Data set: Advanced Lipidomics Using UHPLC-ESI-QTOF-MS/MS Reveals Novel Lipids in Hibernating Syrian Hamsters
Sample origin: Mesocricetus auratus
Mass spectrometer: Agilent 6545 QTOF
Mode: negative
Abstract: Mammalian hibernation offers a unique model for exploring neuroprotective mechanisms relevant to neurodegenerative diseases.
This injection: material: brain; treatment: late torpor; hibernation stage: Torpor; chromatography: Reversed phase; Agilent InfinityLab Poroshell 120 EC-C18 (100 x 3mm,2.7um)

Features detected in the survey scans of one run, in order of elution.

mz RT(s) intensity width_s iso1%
381.337 256 2.4e3 8 -
850.579 256 2.3e3 10 -
547.383 256 1.0e3 9 -
515.358 257 5.5e3 8 33
469.305 257 5.5e3 20 -
676.492 257 9.9e2 2 -
438.277 258 2.0e3 7 -
715.609 258 1.5e3 5 48
932.581 258 1.1e3 17 -
402.307 258 5.6e3 4 -
278.187 258 4.2e3 11 -
763.608 258 3.3e3 4 49
422.313 258 3.1e3 4 -
675.459 258 2.6e3 4 50
802.496 258 2.5e3 10 47
383.300 258 2.3e3 3 26
223.020 258 1.8e3 8 -
856.531 258 1.7e3 11 53
508.355 258 1.7e3 17 -
786.524 258 1.7e3 8 -
182.970 258 1.2e3 7 -
675.021 258 1.1e3 7 -
427.018 258 1.1e3 10 -
461.271 258 1.1e3 3 -
523.335 258 1.0e3 14 -
794.500 258 1.0e3 14 -
485.307 258 9.9e2 4 -
297.152 259 4.9e3 7 20
830.518 259 4.1e3 10 49
722.598 259 4.1e3 3 -
743.601 259 3.7e3 3 44
265.147 259 3.4e3 11 21
786.500 259 2.8e3 10 54
481.323 259 2.7e3 95 -
846.513 259 2.7e3 8 -
812.508 259 2.5e3 17 57
801.493 259 2.4e3 6 -
785.496 259 2.3e3 6 -
854.518 259 2.3e3 11 55
414.595 259 2.2e3 4 -
457.226 259 2.2e3 3 -
828.503 259 2.2e3 7 62
810.498 259 1.7e3 11 58
774.525 259 1.6e3 11 -
449.309 259 1.5e3 6 -
691.456 259 1.5e3 7 45
320.234 259 1.4e3 10 -
933.534 259 1.4e3 5 -
767.485 259 1.4e3 10 -
790.519 259 1.4e3 16 -
758.531 259 1.4e3 6 -
788.511 259 1.3e3 14 -
858.543 259 1.3e3 10 48
683.583 259 1.3e3 3 -
808.479 259 1.3e3 4 -
279.181 259 1.2e3 11 -
842.549 259 1.1e3 2 -
558.302 259 1.1e3 6 -
868.528 259 1.1e3 16 69
809.508 259 1.1e3 4 -
487.268 259 1.0e3 4 -
742.605 259 1.0e3 2 -
437.274 259 6.5e3 7 -
450.305 259 4.7e3 6 -
511.016 259 3.0e3 8 -
479.371 259 2.3e3 4 -
439.271 259 2.3e3 6 29
832.530 259 1.7e3 8 50
770.503 259 1.7e3 51 -
637.430 259 1.6e3 4 -
337.235 259 1.4e3 19 -
282.956 259 1.3e3 6 -
480.375 259 1.2e3 3 -
445.314 259 1.2e3 2 -
931.519 259 1.2e3 3 -
772.511 259 1.2e3 14 -
836.510 259 1.2e3 14 70
353.206 259 1.1e3 7 -
874.539 259 1.0e3 11 70
765.495 259 9.5e2 6 -
745.491 259 9.4e2 3 -
534.356 260 3.4e3 4 -
123.968 260 2.0e3 10 -
560.371 260 1.6e3 3 -
559.300 260 1.5e3 6 -
826.508 260 1.3e3 9 -
491.337 260 1.2e3 11 -
848.521 260 1.1e3 4 60
345.014 260 1.0e3 8 -
561.377 260 9.8e2 2 -
477.288 260 2.7e3 7 42
452.373 260 1.3e3 4 -
170.833 260 1.2e3 16 -
779.505 261 2.5e3 9 56
309.172 261 1.9e3 12 -
729.475 261 1.1e3 12 -
399.326 261 9.9e2 5 -
701.475 261 3.0e3 10 58
613.388 261 1.5e3 4 -
840.532 261 1.4e3 13 -
737.486 261 1.3e3 10 65
673.446 261 1.2e3 5 -
823.504 261 1.0e3 5 -
521.367 261 9.7e2 11 -
765.492 261 9.6e2 4 -
529.349 262 4.6e3 4 33
513.353 262 3.3e3 3 38
478.361 262 3.1e3 4 -
528.352 262 1.9e3 4 -
783.481 262 1.4e3 10 -
382.334 262 1.2e3 9 -
733.464 262 1.1e3 5 -
407.281 262 7.9e3 59 33
1024.041 262 2.3e3 7 -
655.587 262 2.3e3 3 -
799.516 262 1.3e3 10 -
461.361 262 1.2e3 4 -
394.330 262 1.0e3 6 -
645.470 262 1.0e3 5 -
715.455 263 3.0e3 3 44
575.394 263 2.8e3 4 40
590.477 263 1.8e3 4 48
848.559 263 1.7e3 6 -
689.478 263 1.7e3 6 49
650.499 263 1.6e3 4 52
638.390 263 1.5e3 4 55
676.492 263 1.1e3 4 -
294.180 263 1.1e3 13 -
497.347 263 1.0e3 5 -
435.347 263 9.9e2 3 -
635.415 263 2.5e3 4 41
846.545 263 1.8e3 6 47
916.583 263 1.7e3 8 60
653.475 263 1.3e3 4 -
996.010 264 5.3e3 170 -
411.282 264 1.6e3 13 -
523.363 264 1.5e3 4 -
487.255 264 9.8e2 18 -
101.933 264 3.1e3 63 -
115.920 264 2.2e3 17 -
786.511 264 2.2e3 4 -
691.553 264 2.0e3 13 -
626.499 264 1.1e3 7 -
908.574 264 1.0e3 8 -
703.572 265 1.8e3 12 56
796.511 265 1.4e3 11 -
731.488 265 1.2e3 8 -
319.230 265 7.6e3 11 -
293.177 265 4.8e3 13 -
707.509 265 3.3e3 8 41
717.470 265 3.3e3 4 52
306.218 265 3.2e3 11 -
763.509 265 2.7e3 4 52
383.315 265 2.3e3 28 32
838.522 265 2.0e3 12 62
739.498 265 1.8e3 8 58
825.513 265 1.8e3 12 -
816.532 265 1.7e3 12 54
610.504 265 1.7e3 7 42
529.370 265 1.5e3 4 -
725.516 265 1.4e3 6 -
781.504 265 1.4e3 10 60
735.502 265 1.3e3 6 -
793.518 265 1.1e3 30 -
766.513 265 9.9e2 12 -
673.497 265 9.9e2 7 -
221.153 265 9.7e2 16 -
102.932 265 9.6e2 77 -
814.522 266 3.3e3 14 51
509.346 266 3.3e3 4 -
381.316 266 2.6e3 3 -
723.502 266 1.6e3 8 51
715.490 266 1.6e3 3 -
809.517 266 1.5e3 9 -
761.489 266 1.4e3 13 54
783.522 266 1.4e3 5 -
798.521 266 1.3e3 10 -
327.182 266 1.3e3 11 -
864.557 266 1.2e3 46 -
775.477 266 1.1e3 19 -
805.509 266 1.1e3 11 -
102.964 266 1.1e3 40 -
381.246 266 1.0e3 23 -
355.285 266 1.0e3 12 -
685.472 266 1.0e3 6 -
777.491 266 9.9e2 10 76
800.518 266 9.8e2 5 -
760.483 266 9.5e2 17 -
397.331 266 4.3e3 44 -
507.354 266 3.4e3 77 -
721.490 266 1.8e3 30 58
608.488 266 1.6e3 5 39
475.337 266 1.5e3 7 -
747.500 266 1.3e3 6 -
132.922 266 1.3e3 16 -
789.521 266 1.3e3 5 -
769.496 266 1.2e3 40 -
824.509 266 1.2e3 28 -
767.528 266 1.2e3 34 -
743.482 266 1.2e3 35 -
